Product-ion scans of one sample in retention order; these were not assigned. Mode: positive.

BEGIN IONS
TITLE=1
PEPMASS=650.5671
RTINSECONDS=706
280.3209 5
366.3767 6
383.3816 6
383.3954 12
384.4124 6
388.3618 12
456.2444 13
591.5603 7
650.5605 999
END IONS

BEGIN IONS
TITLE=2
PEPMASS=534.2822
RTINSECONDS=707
60.0808 190
102.1297 62
111.0411 162
155.0714 153
173.0798 576
217.1065 60
345.1501 152
517.2088 93
517.2343 999
534.2778 95
END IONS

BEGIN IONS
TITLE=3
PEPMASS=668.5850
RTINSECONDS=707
289.2337 232
309.2391 988
319.2693 304
337.2708 313
382.3802 266
386.3459 836
387.3415 700
403.3792 342
404.3664 205
650.6348 999
END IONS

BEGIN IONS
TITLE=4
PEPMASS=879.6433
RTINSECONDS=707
134.9804 78
195.0346 999
364.3504 172
381.3837 131
645.6483 257
645.6592 400
685.6198 648
685.6706 59
740.5973 550
879.6404 533
END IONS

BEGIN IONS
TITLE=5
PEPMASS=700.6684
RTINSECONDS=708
358.3085 322
375.3358 133
384.3248 512
386.3436 320
401.3483 304
403.3711 140
641.5979 765
663.5775 270
665.5932 999
683.6094 142
END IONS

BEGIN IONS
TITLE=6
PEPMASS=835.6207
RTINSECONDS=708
116.9672 235
195.0367 999
357.0888 126
358.3087 554
384.3260 539
386.3335 247
386.3729 99
403.3622 67
835.6141 483
END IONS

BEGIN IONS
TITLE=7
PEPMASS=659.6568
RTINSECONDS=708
105.0703 89
358.3087 224
359.3133 304
375.3355 74
376.3391 101
386.3399 227
387.3434 338
403.3671 75
404.3700 110
642.5969 999
END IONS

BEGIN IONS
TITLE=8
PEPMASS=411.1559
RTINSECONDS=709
45.0365 59
57.0743 502
80.0512 317
89.0604 167
217.0193 522
248.2087 419
353.1480 999
END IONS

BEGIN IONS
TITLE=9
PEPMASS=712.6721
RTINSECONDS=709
384.3277 328
386.3466 379
401.3553 187
403.3685 168
466.4651 70
649.6418 265
663.6511 100
667.6037 999
689.5931 295
712.6718 411
END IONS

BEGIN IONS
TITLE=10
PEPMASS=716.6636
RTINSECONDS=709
358.3122 672
384.3279 480
386.3427 430
401.3462 655
639.5800 999
663.5742 456
663.6001 421
667.6144 846
681.5820 553
716.6733 583
END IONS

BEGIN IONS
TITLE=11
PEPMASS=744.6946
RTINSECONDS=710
384.3249 210
386.3398 307
401.3527 162
403.3723 139
663.6058 32
667.6100 999
685.5839 34
685.6201 290
685.6605 91
744.6931 147
END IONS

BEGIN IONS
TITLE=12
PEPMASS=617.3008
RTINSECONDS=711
497.1788 76
600.4185 84
617.3035 999
END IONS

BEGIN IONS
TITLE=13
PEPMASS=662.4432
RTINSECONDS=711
69.0681 14
662.4489 999
END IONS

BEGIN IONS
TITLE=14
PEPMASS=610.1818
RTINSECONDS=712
73.0478 103
221.0855 247
267.0020 359
281.0476 299
355.0680 999
400.9838 110
415.0359 108
592.5494 129
592.5690 202
610.1824 434
END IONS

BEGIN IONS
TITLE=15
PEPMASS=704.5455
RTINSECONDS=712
164.0932 141
386.3367 48
387.3450 26
388.3489 22
402.3558 16
404.3640 22
668.5946 65
669.6140 115
687.6196 38
704.5430 999
END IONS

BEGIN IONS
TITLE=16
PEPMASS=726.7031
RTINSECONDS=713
355.3032 156
381.3840 331
384.3229 507
386.3415 136
401.3563 191
645.6294 943
663.6339 363
665.5966 128
667.6198 281
681.6516 999
END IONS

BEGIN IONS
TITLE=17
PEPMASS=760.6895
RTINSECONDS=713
355.2952 28
381.3926 39
384.3252 306
401.3492 255
645.6205 26
665.5968 999
683.6027 207
683.6417 36
701.6154 571
760.6925 88
END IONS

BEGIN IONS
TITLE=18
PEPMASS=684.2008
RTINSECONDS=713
341.0174 181
355.0667 140
384.3228 291
386.3440 410
401.3536 190
403.3628 129
429.0874 227
666.5961 227
667.6052 999
684.2068 248
END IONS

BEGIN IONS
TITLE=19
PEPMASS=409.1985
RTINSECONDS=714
107.0509 75
133.0684 126
134.0702 110
136.0776 34
148.0832 53
149.0162 18
182.0896 98
350.1649 123
352.1663 27
409.1925 999
END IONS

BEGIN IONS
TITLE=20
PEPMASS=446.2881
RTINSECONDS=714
46.0696 60
60.0836 120
74.0989 104
112.1132 70
133.0636 25
446.2847 999
END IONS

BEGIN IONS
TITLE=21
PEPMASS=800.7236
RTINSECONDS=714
100.1127 70
355.2983 106
384.3148 116
384.3294 204
401.3533 254
665.5964 999
665.6297 139
683.6058 250
701.6159 609
800.7144 112
END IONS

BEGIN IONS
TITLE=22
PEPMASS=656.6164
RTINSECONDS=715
122.0959 79
283.2523 101
312.3285 253
326.3525 94
358.2985 75
571.5036 76
620.5771 189
638.6044 774
639.5803 151
656.6073 999
END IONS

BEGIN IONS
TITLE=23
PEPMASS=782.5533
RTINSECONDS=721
102.1279 123
645.6370 90
647.6365 163
665.6514 44
681.6343 96
681.6692 90
683.6500 130
723.5940 76
724.6035 999
782.5605 176
END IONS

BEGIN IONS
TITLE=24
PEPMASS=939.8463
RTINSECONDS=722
358.3105 170
375.3351 146
384.3244 119
401.3531 165
639.5768 999
639.6433 43
665.5898 45
921.8345 186
939.8389 804
END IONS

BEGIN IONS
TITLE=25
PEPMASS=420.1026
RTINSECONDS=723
73.0660 234
107.0539 141
133.0626 201
145.0813 120
147.0793 287
163.0752 380
171.1388 163
335.1230 999
403.2003 100
403.2230 250
END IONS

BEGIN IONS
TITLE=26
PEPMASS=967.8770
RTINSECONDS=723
384.3276 304
386.3409 152
401.3524 332
403.3606 64
665.6027 536
666.5925 136
667.6153 999
683.6039 147
949.8442 282
949.9122 152
END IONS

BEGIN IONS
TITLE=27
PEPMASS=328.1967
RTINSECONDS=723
45.0362 542
46.0680 32
73.0330 81
89.0605 739
98.9840 236
133.0828 275
283.1728 999
END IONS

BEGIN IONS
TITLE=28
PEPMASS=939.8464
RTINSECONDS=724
358.3140 130
375.3352 146
384.3263 101
401.3476 189
639.5795 999
640.5685 53
679.6158 51
921.8008 44
921.8365 91
939.8550 769
END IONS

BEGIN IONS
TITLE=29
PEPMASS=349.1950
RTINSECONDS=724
105.0714 308
106.0723 241
107.0500 379
108.0533 278
121.0291 147
121.0633 258
133.0637 709
134.0657 999
148.0860 163
164.0807 193
END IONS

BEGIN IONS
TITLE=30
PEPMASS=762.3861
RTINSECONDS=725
384.3285 159
385.3265 198
386.3326 189
402.3553 274
666.6039 236
667.5983 999
685.6162 243
703.6080 583
703.6393 246
745.3551 263
END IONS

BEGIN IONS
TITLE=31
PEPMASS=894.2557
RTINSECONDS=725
80.0498 999
385.3242 34
667.5854 179
724.5847 349
724.6185 233
751.5986 190
END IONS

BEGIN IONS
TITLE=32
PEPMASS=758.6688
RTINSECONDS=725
74.0977 640
281.0459 375
384.3201 482
504.0934 452
663.5639 345
665.6058 259
667.6208 635
683.5967 350
685.6199 585
695.6420 999
END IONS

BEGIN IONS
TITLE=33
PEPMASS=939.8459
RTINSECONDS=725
358.3150 194
375.3362 106
384.3238 168
401.3571 143
593.2557 148
593.3098 63
639.5793 999
921.8105 167
921.8542 73
939.8483 522
END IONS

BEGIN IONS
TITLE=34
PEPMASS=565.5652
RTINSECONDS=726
163.0749 12
195.0302 52
281.2870 109
281.3076 78
282.2760 457
299.2981 160
309.3241 260
310.3106 537
327.3273 168
565.5611 999
END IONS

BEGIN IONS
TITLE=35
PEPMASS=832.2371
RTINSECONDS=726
221.0838 148
266.9989 69
281.0506 270
341.0206 126
355.0684 753
415.0363 115
429.0840 118
503.1074 82
577.1241 53
832.2327 999
END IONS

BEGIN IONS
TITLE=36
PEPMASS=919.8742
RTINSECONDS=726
281.0388 47
281.0563 61
355.0618 120
355.0763 47
355.3667 53
619.6027 765
832.2211 48
901.8855 151
901.9131 50
919.8789 999
END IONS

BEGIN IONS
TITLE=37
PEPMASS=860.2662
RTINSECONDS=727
46.0675 126
116.9702 67
195.0306 231
196.0443 87
647.6243 473
648.6343 631
665.6496 293
666.6481 720
724.6245 56
860.2612 999
END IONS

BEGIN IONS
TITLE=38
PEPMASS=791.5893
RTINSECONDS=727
90.0923 34
106.0834 37
385.3474 35
401.3517 54
702.6191 190
723.5410 96
723.6004 999
774.3781 50
774.4312 75
END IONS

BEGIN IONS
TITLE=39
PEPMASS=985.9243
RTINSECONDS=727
385.3260 245
402.3468 262
639.5861 210
640.5884 285
666.6000 999
667.6000 901
940.8294 194
949.8543 189
967.8525 308
968.8632 491
END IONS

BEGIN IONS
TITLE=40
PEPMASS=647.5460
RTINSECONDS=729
245.1377 34
339.2475 60
360.3224 630
364.3535 88
381.3782 222
383.4005 53
402.3709 450
444.4213 999
444.4567 34
647.5550 913
END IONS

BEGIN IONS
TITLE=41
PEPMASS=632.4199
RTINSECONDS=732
46.0680 91
615.4456 999
END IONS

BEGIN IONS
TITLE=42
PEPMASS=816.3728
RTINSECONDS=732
163.0757 64
590.4600 56
590.4958 67
619.5552 137
665.5924 35
681.6284 48
724.5966 999
724.6257 320
724.6605 37
816.3760 607
END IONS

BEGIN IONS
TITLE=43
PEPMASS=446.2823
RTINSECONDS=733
46.0670 15
60.0833 96
74.0983 241
86.0970 42
107.0517 47
112.1155 95
145.0651 81
446.2842 999
END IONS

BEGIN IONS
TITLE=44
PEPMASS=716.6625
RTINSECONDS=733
358.3105 336
384.3206 174
386.3469 158
401.3453 161
639.5830 999
657.5763 205
663.5818 320
667.6476 242
681.5800 244
716.6600 523
END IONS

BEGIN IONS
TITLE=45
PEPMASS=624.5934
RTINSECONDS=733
272.2544 46
334.3477 121
352.3570 92
558.5715 24
565.5446 33
588.5474 53
588.5629 34
606.4476 25
606.5757 999
624.5844 456
END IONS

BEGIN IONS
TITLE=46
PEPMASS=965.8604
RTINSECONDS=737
384.3234 245
401.3460 263
646.6393 308
647.6400 106
665.5912 999
683.6066 104
723.5845 135
929.8997 89
947.8726 135
947.9076 90
END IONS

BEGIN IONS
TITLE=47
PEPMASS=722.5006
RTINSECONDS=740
74.0991 44
133.0857 119
381.3841 100
637.4092 259
645.6202 196
663.4338 132
663.4647 198
663.6320 529
705.4637 478
722.4966 999
END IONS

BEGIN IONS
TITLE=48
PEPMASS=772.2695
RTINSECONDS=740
207.0306 347
221.0824 999
295.1011 330
369.1263 555
386.3612 284
431.3984 300
647.6246 490
665.5874 373
687.6251 505
772.2796 669
END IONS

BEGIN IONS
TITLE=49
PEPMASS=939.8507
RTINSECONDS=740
384.3102 137
401.3532 279
639.5685 101
665.5927 999
665.6263 153
683.6115 78
683.6234 104
921.8245 242
921.8738 121
939.8518 928
END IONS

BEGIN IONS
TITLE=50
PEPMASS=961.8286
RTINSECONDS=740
384.3302 16
961.8205 999
END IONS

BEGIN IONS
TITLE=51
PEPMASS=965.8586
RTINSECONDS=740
384.3210 181
401.3602 64
646.6328 275
647.6562 96
665.5972 898
683.6493 66
947.8247 117
947.9107 137
961.8279 128
965.8491 999
END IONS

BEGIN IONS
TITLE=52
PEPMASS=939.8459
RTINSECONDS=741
367.2996 37
375.3246 20
384.3223 212
401.3487 236
639.5821 38
665.5925 999
666.5840 31
683.6056 79
921.8313 140
939.8326 707
END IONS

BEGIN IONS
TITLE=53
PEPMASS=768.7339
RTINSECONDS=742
100.1109 239
386.3358 688
403.3626 324
495.4644 112
645.6236 113
669.6197 805
673.6592 43
709.6861 141
709.7082 45
768.7283 999
END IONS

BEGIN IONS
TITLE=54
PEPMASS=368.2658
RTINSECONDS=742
43.0256 154
46.0682 418
99.0434 175
101.0584 999
117.0922 63
134.0620 136
175.1263 272
END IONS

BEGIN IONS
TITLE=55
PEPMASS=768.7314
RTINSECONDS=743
100.1121 167
105.0725 67
386.3422 999
387.3423 57
403.3714 228
669.6321 804
END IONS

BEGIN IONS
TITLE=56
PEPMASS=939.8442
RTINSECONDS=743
375.3347 37
384.3032 37
384.3271 178
401.3544 344
639.5737 53
639.6118 73
665.5928 999
683.6133 164
921.8179 173
939.8443 531
END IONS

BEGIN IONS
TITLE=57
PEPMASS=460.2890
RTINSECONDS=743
74.0972 46
94.0633 35
136.1132 62
255.1492 198
297.1922 534
339.2396 488
339.2548 66
381.2804 999
END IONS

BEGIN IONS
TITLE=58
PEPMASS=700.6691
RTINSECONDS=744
105.0703 42
355.2996 42
384.3250 390
386.3433 308
401.3505 301
403.3658 56
665.5930 999
669.6263 91
683.6104 205
700.6732 61
END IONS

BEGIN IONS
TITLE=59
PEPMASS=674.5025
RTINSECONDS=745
358.2881 81
358.3149 430
375.3300 217
384.3220 344
401.3528 370
639.5759 999
657.4578 132
657.5815 148
657.6043 230
674.4963 60
END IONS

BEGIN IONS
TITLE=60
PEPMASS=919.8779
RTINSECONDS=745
381.3782 156
386.3425 639
403.3666 42
619.6246 105
645.6246 999
663.6185 36
663.6459 126
901.8575 200
901.8788 42
919.8770 350
END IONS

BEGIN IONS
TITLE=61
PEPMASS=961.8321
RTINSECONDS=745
381.3633 44
381.3992 7
645.5930 19
645.6166 105
645.6373 10
705.6100 30
961.8334 999
END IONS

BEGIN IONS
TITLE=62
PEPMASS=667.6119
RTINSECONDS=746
366.3707 144
367.3769 144
384.3187 269
384.4076 317
385.4062 380
386.3402 551
386.3511 135
647.6414 127
649.6439 999
667.6159 355
END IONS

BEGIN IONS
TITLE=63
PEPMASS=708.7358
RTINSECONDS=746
100.1126 29
366.3769 96
383.4021 308
384.3191 28
645.6062 41
649.6251 182
649.6614 999
650.6639 37
663.4543 39
END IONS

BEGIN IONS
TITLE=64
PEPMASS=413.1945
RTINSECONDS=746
100.1119 66
189.0153 48
413.1975 999
END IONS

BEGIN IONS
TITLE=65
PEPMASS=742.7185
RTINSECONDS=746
74.0986 280
384.3248 62
386.3382 260
403.3654 72
647.6446 106
665.5897 128
669.6257 159
683.5951 62
683.6520 119
742.7150 999
END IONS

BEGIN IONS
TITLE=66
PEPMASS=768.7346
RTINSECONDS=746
100.1134 143
102.1264 26
105.0731 78
381.3781 33
386.3411 487
403.3634 288
669.5921 65
669.6335 783
768.7317 999
END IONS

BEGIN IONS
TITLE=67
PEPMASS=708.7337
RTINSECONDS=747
100.1125 32
366.3723 82
383.3965 304
649.6573 999
END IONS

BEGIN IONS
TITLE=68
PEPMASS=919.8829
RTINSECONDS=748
364.3578 62
381.3857 184
619.6071 64
627.6099 45
645.6254 885
663.6406 150
723.5995 57
901.8616 128
901.8942 88
919.8771 999
END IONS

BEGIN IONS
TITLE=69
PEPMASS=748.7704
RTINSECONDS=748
384.3239 90
385.3275 192
386.3398 433
402.3533 132
403.3654 209
649.6575 300
667.5972 999
669.6262 497
685.6092 174
703.6167 431
END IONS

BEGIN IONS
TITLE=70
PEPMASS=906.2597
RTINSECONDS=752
207.0322 35
221.0834 107
281.0506 116
295.1010 34
341.0173 179
355.0690 347
415.0365 29
429.0883 423
503.1023 27
906.2535 999
END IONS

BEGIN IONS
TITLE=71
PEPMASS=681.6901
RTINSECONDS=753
100.1124 51
364.3570 103
381.3823 398
645.6246 999
646.6328 24
663.6363 245
END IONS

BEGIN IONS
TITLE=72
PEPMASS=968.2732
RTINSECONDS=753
80.0503 999
381.3826 615
384.3269 166
401.3524 174
645.6236 358
665.5908 225
666.5914 258
667.6178 265
668.6326 232
950.8514 221
END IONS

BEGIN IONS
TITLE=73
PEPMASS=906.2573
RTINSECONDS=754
147.0650 34
207.0332 41
221.0832 134
266.9996 42
281.0493 140
341.0175 160
355.0663 329
415.0391 42
429.0870 437
906.2574 999
END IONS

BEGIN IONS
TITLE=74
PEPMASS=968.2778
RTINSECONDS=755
80.0509 535
384.3253 188
386.3401 250
387.3450 100
401.3538 204
402.3524 133
403.3634 159
667.6094 999
668.6159 972
950.8812 176
END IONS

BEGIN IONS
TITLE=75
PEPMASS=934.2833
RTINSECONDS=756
46.0677 46
46.0741 52
173.0791 60
723.6091 41
737.6299 83
917.4016 230
917.4355 276
934.2963 999
END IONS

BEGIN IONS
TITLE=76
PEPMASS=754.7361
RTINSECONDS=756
381.3807 243
515.2050 49
645.6271 812
663.5941 49
663.6353 173
665.6496 74
673.6459 217
673.6798 37
681.6464 999
754.7397 72
END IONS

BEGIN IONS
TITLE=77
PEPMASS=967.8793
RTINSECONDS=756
384.3262 134
386.3409 191
401.3524 156
403.3674 135
665.6030 24
667.6105 999
949.8599 201
967.8745 940
END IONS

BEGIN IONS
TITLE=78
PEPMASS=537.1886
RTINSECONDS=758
147.0647 257
148.0686 121
281.0518 835
282.0513 999
326.9674 114
327.9627 265
342.0252 135
416.0374 356
504.1006 375
520.1397 195
END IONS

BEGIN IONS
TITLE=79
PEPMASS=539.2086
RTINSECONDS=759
147.0678 95
266.0079 81
267.0208 105
281.0566 131
282.0552 359
283.0484 354
284.0491 390
506.0881 112
522.1292 179
539.2095 999
END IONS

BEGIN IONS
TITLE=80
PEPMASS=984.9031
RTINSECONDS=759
384.3244 119
386.3400 134
401.3533 158
403.3677 121
665.5919 79
666.5974 136
667.6123 893
949.8583 207
966.8826 26
967.8743 999
END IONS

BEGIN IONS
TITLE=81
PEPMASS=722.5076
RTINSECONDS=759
89.0601 171
291.2344 196
381.3789 337
386.3347 151
551.3240 315
649.6306 244
649.6694 195
669.5833 149
705.4729 254
722.5027 999
END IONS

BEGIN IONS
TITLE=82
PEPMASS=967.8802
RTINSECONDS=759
384.3261 68
386.3394 150
401.3492 123
403.3647 126
665.5980 40
667.6130 999
668.6252 29
949.8606 229
949.9248 20
967.8722 946
END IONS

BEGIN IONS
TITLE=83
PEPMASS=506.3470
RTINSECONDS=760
60.0827 999
74.0984 951
105.0755 283
183.0840 249
336.1335 380
353.1325 476
386.1487 362
395.1975 412
443.1309 388
443.3688 727
END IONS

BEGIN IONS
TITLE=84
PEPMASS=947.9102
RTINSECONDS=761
364.3592 21
366.3698 20
381.3832 50
383.3987 59
645.6056 17
647.6390 851
929.8953 118
947.9058 999
END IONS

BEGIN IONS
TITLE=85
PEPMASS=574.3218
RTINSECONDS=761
83.0856 228
100.1137 999
195.0381 279
247.2059 235
283.2380 336
291.2343 256
403.2184 301
516.2067 681
529.3568 230
557.4185 530
END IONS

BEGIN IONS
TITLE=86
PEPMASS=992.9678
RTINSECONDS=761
381.3838 23
383.4022 25
647.6427 448
929.9115 73
947.9040 999
992.9620 51
END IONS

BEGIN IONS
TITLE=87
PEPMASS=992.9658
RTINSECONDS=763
381.3827 48
383.4046 23
647.6386 584
929.8790 36
929.9156 28
929.9431 33
947.9005 999
END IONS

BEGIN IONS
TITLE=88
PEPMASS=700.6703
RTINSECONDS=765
105.0708 30
355.2980 40
384.3246 375
386.3399 89
400.3545 68
401.3513 310
641.5975 29
664.5777 34
665.5941 999
683.6095 411
END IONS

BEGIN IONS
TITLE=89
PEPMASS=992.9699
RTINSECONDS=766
381.3863 34
383.3908 25
645.6393 33
646.6364 21
647.6424 673
929.8742 60
929.9186 55
947.9069 999
947.9776 22
948.8941 22
END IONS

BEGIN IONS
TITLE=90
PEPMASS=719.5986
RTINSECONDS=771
356.3020 26
384.3249 178
385.3284 277
401.3520 151
402.3551 207
665.5937 22
666.5977 999
684.6076 222
702.6199 513
END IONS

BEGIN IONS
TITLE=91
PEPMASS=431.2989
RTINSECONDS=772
46.0680 44
100.1131 195
116.9718 421
152.9978 241
195.0353 725
195.0479 181
237.0791 999
END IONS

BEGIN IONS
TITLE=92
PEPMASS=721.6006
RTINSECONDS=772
385.3241 279
386.3354 219
387.3455 136
402.3575 169
403.3592 277
668.6025 999
686.6039 141
686.6272 171
703.6192 122
704.6292 622
END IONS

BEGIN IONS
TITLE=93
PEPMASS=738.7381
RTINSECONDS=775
381.3835 135
395.1765 138
643.6044 133
647.6429 999
661.6252 103
665.6547 760
675.6792 273
679.6403 115
693.7072 105
738.7454 143
END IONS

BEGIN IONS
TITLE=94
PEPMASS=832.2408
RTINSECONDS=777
207.0244 53
221.0827 109
281.0551 241
295.1025 53
341.0209 96
355.0707 479
401.3626 74
415.0367 112
705.5883 309
832.2461 999
END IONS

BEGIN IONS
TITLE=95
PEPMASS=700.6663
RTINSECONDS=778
105.0697 33
355.2951 63
384.3229 359
386.3403 53
401.3491 361
641.5890 70
665.5916 999
683.5724 46
683.6035 122
700.6691 53
END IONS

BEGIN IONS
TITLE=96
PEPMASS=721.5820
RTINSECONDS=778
386.3365 45
386.3534 26
404.3665 50
666.6093 34
667.5934 26
668.6074 459
686.6113 147
704.5989 88
704.6215 135
721.5871 999
END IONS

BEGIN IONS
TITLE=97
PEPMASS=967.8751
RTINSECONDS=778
384.3271 249
386.3316 35
401.3518 303
665.5935 925
667.6100 282
683.6113 142
721.5919 34
949.8530 138
949.8854 92
967.8772 999
END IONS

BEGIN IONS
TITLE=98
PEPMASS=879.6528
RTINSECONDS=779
116.9677 72
195.0353 999
455.2430 27
667.5880 57
667.6130 178
667.6539 40
685.6087 138
685.6334 65
723.6113 76
879.6539 646
END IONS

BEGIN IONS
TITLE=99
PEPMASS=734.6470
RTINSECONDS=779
173.0786 252
372.3322 221
384.3270 525
401.3467 211
417.3556 489
663.5607 542
667.5772 198
681.5953 999
717.5870 718
717.6293 436
END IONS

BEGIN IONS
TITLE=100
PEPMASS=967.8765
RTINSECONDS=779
355.3006 22
384.3239 276
386.3436 22
401.3495 299
665.5957 999
666.6086 24
667.6086 106
683.6043 129
949.8516 171
967.8730 981
END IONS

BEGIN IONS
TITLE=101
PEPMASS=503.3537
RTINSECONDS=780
117.0975 25
122.0960 64
133.0838 20
165.0935 37
336.2727 80
359.1974 22
395.1800 23
395.1926 35
486.3575 96
503.3542 999
END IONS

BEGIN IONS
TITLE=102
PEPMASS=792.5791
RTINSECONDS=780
463.3672 53
667.5951 79
707.5774 294
707.6049 676
707.6464 130
724.6018 999
747.4878 67
775.3857 51
775.5962 68
792.5799 138
END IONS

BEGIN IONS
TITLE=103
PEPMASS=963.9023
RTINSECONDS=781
381.3845 107
645.5989 121
645.6280 563
663.6393 186
927.8944 58
945.8356 23
945.8726 35
945.9247 94
945.9603 47
963.8936 999
END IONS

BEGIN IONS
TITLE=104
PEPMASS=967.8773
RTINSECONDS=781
355.2995 21
384.3246 251
401.3502 292
665.5937 999
667.6079 83
683.6071 122
949.8577 171
967.8759 905
END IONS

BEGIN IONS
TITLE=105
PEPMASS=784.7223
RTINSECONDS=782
102.1285 65
122.0987 24
401.3645 108
403.3704 43
667.6088 999
685.5859 85
685.6326 240
724.5580 58
724.5941 29
784.7217 392
END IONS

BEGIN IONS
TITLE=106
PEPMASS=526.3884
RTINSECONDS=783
80.0492 999
87.0517 202
102.1328 73
136.1139 757
149.0301 528
227.1889 651
441.1521 151
509.3882 650
END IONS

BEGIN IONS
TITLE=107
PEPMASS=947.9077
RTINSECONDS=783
364.3590 32
381.3844 102
645.6256 746
647.6399 102
663.6405 114
929.8759 52
929.9103 59
947.9082 999
END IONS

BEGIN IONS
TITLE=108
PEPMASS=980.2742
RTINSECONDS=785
207.0325 32
221.0835 88
281.0508 199
295.1024 34
341.0170 114
355.0692 185
415.0368 52
429.0860 263
503.1057 155
980.2709 999
END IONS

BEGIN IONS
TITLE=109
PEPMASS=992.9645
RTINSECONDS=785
364.3559 38
381.3911 122
645.6259 828
645.6775 59
647.6530 28
647.6674 36
663.6382 91
929.8644 28
929.9067 116
947.9075 999
END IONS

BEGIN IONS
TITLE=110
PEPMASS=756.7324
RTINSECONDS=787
386.3441 466
403.3643 171
414.3722 385
431.3965 156
639.5611 62
665.6132 61
683.6552 57
697.6575 999
698.6396 63
756.7273 988
END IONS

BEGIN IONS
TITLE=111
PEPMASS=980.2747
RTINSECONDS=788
147.0659 26
207.0305 31
221.0833 75
281.0499 223
341.0183 113
355.0685 170
415.0377 49
429.0880 223
503.1056 147
980.2711 999
END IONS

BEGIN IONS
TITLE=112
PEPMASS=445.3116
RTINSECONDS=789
399.2447 127
445.3177 999
END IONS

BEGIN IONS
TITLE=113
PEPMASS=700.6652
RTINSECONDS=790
355.2991 43
367.3016 33
384.3250 483
386.3398 30
400.3436 21
401.3512 350
641.5849 30
664.5815 25
665.5934 999
683.6052 212
END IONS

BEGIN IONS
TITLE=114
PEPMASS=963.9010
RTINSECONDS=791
364.3596 102
381.3884 30
645.6262 756
663.6364 245
663.6660 40
927.8501 62
945.8748 141
945.9030 71
945.9560 31
963.8996 999
END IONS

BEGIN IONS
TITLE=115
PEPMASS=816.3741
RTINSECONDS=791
105.0713 21
107.0459 21
133.0645 28
145.0708 37
163.0750 65
353.1212 23
414.3828 62
665.6003 79
685.6192 43
816.3681 999
END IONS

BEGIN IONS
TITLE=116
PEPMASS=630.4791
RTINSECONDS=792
45.0340 135
89.0569 95
133.0888 582
177.1126 201
358.3075 191
613.4329 500
613.4924 999
END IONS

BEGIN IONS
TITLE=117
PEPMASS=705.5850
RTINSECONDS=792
385.3274 78
388.3534 79
389.3526 63
668.6205 83
669.5956 82
669.6210 124
670.5999 217
670.6314 330
688.6316 168
705.5839 999
END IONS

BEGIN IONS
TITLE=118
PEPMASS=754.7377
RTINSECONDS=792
100.1124 74
364.3740 62
384.3258 289
386.3516 352
645.6161 374
645.6498 125
645.6666 62
663.6364 654
681.6353 999
681.6788 299
END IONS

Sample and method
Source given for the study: unidentified soil organisms
Acquired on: TripleTOF 5600
This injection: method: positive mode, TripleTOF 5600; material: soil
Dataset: Nitrogen deposition soil samples
Accession: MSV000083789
